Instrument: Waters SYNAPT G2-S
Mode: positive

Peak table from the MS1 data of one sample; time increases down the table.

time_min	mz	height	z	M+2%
20.67	317.200	7.0e2	-	-
20.67	564.331	5.5e2	-	-
20.67	396.264	3.6e2	-	-
20.68	381.801	5.1e2	-	-
20.68	474.313	4.1e2	-	-
20.68	398.374	4.1e2	-	-
20.68	373.099	3.5e2	-	-
20.68	327.338	4.8e2	-	-
20.69	241.236	4.3e2	-	-
20.69	302.289	5.2e2	-	-
20.70	468.393	4.1e2	-	-
20.70	382.301	3.8e2	-	-
20.70	415.038	6.1e2	-	-
20.70	536.879	4.6e2	-	-
20.71	279.094	4.6e2	-	-
20.72	488.352	5.2e2	-	-
20.72	317.700	4.0e2	-	-
20.72	588.378	4.9e2	-	-
20.72	474.320	3.6e2	-	-
20.72	507.328	3.5e2	-	-
20.73	404.302	3.6e2	-	-
20.73	433.257	6.8e2	-	-
20.73	559.379	5.5e2	-	-
20.73	634.391	4.0e2	-	-
20.73	380.338	3.9e2	-	-
20.73	657.217	4.8e2	-	-
20.73	499.296	3.8e2	-	-
20.73	395.107	3.7e2	-	-
20.74	434.247	5.3e2	-	-
20.74	552.385	3.8e2	-	-
20.75	519.321	6.0e2	-	-
20.75	329.254	4.6e2	-	-
20.75	454.437	6.1e2	-	-
20.75	562.316	4.8e2	1	-
20.75	526.433	3.7e2	-	-
20.76	588.380	7.0e2	-	-
20.76	357.069	4.1e2	-	-
20.76	337.358	6.2e2	-	-
20.76	452.819	6.1e2	-	-
20.76	413.337	5.3e2	-	-
20.76	410.790	5.0e2	-	-
20.76	367.928	4.9e2	-	-
20.76	281.296	4.0e2	-	-
20.76	277.038	3.9e2	-	-
20.77	563.429	4.2e2	-	-
20.77	507.337	3.5e2	-	-
20.78	508.327	3.8e2	-	-
20.79	283.049	5.1e2	-	-
20.79	327.336	5.1e2	-	-
20.79	474.330	4.6e2	-	-
20.79	242.285	5.5e2	-	-
20.79	545.347	4.6e2	-	-
20.79	254.165	3.5e2	-	-
20.80	559.385	5.6e2	2	-
20.80	297.047	4.6e2	-	-
20.80	157.976	3.4e2	-	-
20.81	466.820	5.9e2	-	-
20.81	129.103	3.9e2	-	-
20.81	327.339	5.1e2	-	-
20.81	563.347	3.5e2	-	-
20.82	503.323	4.4e2	-	-
20.82	396.265	4.0e2	-	-
20.82	528.881	3.7e2	2	-
20.84	474.324	5.1e2	-	-
20.85	551.887	5.3e2	2	-
20.85	523.299	3.8e2	-	-
20.86	507.323	5.8e2	-	-
20.86	329.253	3.8e2	-	-
20.86	266.211	6.9e2	-	-
20.86	337.360	5.1e2	-	-
20.86	445.121	4.5e2	-	-
20.86	500.280	3.9e2	-	-
20.87	347.184	4.3e2	-	-
20.87	565.335	3.6e2	-	-
20.87	433.260	3.4e2	-	-
20.87	431.280	4.4e2	-	-
20.88	373.259	6.3e2	-	-
20.88	568.334	4.9e2	-	-
20.88	449.230	3.9e2	-	-
20.88	245.232	3.6e2	-	-
20.88	451.821	3.5e2	-	-
20.89	550.320	6.1e2	-	-
20.89	544.308	4.6e2	-	-
20.89	551.391	4.1e2	-	-
20.89	434.252	4.0e2	-	-
20.89	545.351	4.1e2	-	-
20.89	453.426	5.1e2	-	-
20.90	452.822	6.1e2	-	-
20.90	398.375	4.2e2	-	-
20.91	657.217	4.8e2	-	-
20.91	382.290	4.3e2	-	-
20.92	353.058	6.8e2	-	-
20.92	407.337	6.0e2	-	-
20.92	444.351	4.4e2	-	-
20.92	488.355	4.1e2	-	-
20.92	496.352	4.0e2	-	-
20.92	544.381	3.9e2	-	-
20.93	490.412	6.5e2	-	-
20.93	474.327	4.5e2	-	-
20.93	507.347	4.2e2	-	-
